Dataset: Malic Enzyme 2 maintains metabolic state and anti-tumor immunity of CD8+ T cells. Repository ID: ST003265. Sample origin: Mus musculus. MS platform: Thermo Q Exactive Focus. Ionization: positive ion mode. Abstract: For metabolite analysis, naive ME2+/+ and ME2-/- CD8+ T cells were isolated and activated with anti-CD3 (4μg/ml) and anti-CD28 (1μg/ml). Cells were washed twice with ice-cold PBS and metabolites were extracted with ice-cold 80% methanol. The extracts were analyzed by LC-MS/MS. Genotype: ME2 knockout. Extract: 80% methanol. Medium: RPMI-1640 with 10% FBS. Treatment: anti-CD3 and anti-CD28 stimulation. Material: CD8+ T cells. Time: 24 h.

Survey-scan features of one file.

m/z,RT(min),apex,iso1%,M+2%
263.038,3.47,1.1e5,-,-
442.065,3.47,1.1e5,-,-
828.552,3.47,1.1e5,-,-
393.839,3.47,1.1e5,-,-
160.043,3.48,2.2e6,8,6
176.071,3.48,2.1e6,11,-
357.088,3.48,2.0e6,18,5
379.070,3.48,3.9e5,19,-
756.555,3.48,3.2e5,47,-
86.952,3.48,3.1e5,-,-
393.159,3.48,2.9e5,-,-
268.998,3.48,1.7e5,-,-
464.283,3.48,1.7e5,-,-
352.132,3.48,1.5e5,-,-
704.523,3.48,1.5e5,41,-
367.132,3.48,1.2e5,-,-
758.570,3.50,1.7e6,44,-
784.584,3.50,1.2e6,52,-
732.554,3.50,1.1e6,46,13
812.608,3.50,2.9e5,34,-
373.062,3.50,2.9e5,23,-
219.047,3.50,2.2e5,-,-
114.037,3.50,2.1e5,-,-
307.111,3.50,1.6e5,-,-
308.862,3.50,1.4e5,-,-
760.586,3.51,1.2e6,45,-
787.605,3.51,2.8e5,24,-
706.539,3.51,2.5e5,37,-
290.269,3.53,1.7e6,17,-
331.109,3.53,8.2e5,15,-
318.300,3.53,6.4e5,19,-
367.180,3.53,2.5e5,-,-
353.091,3.53,2.5e5,-,-
89.071,3.53,1.8e5,-,-
165.925,3.53,1.6e5,-,-
283.840,3.53,1.2e5,-,-
347.083,3.54,1.8e5,-,-
223.884,3.54,1.4e5,-,-
281.843,3.54,1.2e5,-,-
244.191,3.56,1.3e6,14,-
266.173,3.56,1.2e6,13,-
400.342,3.56,7.5e5,25,-
524.371,3.56,5.5e5,28,-
239.001,3.56,5.2e5,-,-
198.185,3.56,3.0e5,-,-
482.324,3.56,3.0e5,25,-
454.293,3.56,2.0e5,-,-
302.244,3.56,1.9e5,-,-
426.358,3.56,1.9e5,35,-
229.050,3.56,1.7e5,-,-
254.975,3.56,1.4e5,-,-
282.146,3.56,1.2e5,-,-
231.066,3.56,1.1e5,-,-
245.175,3.56,1.0e5,-,-
123.055,3.57,2.1e6,7,-
496.340,3.57,9.3e5,23,-
161.024,3.57,6.2e5,-,-
382.441,3.57,5.1e5,25,-
281.095,3.57,4.9e5,13,-
298.097,3.57,4.7e5,-,-
262.238,3.57,3.5e5,-,-
212.164,3.57,2.8e5,-,-
522.356,3.57,2.3e5,26,-
324.147,3.57,2.3e5,-,-
414.300,3.57,1.9e5,-,-
180.175,3.57,1.7e5,-,-
372.311,3.57,1.5e5,-,-
343.295,3.57,1.5e5,-,-
703.576,3.57,1.4e5,55,-
230.175,3.57,1.3e5,-,-
202.107,3.57,1.2e5,-,-
347.254,3.57,1.2e5,-,-
216.063,3.57,1.1e5,-,-
252.157,3.57,1.1e5,-,-
240.232,3.57,1.1e5,-,-
532.124,3.59,1.2e6,22,13
456.126,3.59,9.1e5,20,-
282.279,3.59,8.6e5,20,-
194.081,3.59,5.8e5,-,-
332.331,3.59,4.2e5,26,-
96.922,3.59,4.1e5,-,-
199.009,3.59,2.9e5,-,-
223.045,3.59,2.5e5,-,-
174.972,3.59,2.5e5,-,-
478.108,3.59,2.1e5,-,-
554.106,3.59,2.1e5,-,-
284.295,3.59,1.4e5,-,-
736.433,3.59,1.1e5,-,-
138.058,3.59,1.1e5,-,-
430.697,3.59,1.1e5,-,-
112.896,3.59,1.1e5,-,-
80.948,3.61,1.6e6,-,-
82.945,3.61,5.9e5,-,-
256.821,3.61,4.0e5,-,-
198.862,3.61,3.0e5,-,-
196.865,3.61,3.0e5,-,-
254.824,3.61,2.9e5,-,-
337.142,3.61,2.7e5,-,-
226.020,3.61,2.5e5,-,-
101.071,3.61,2.5e5,-,-
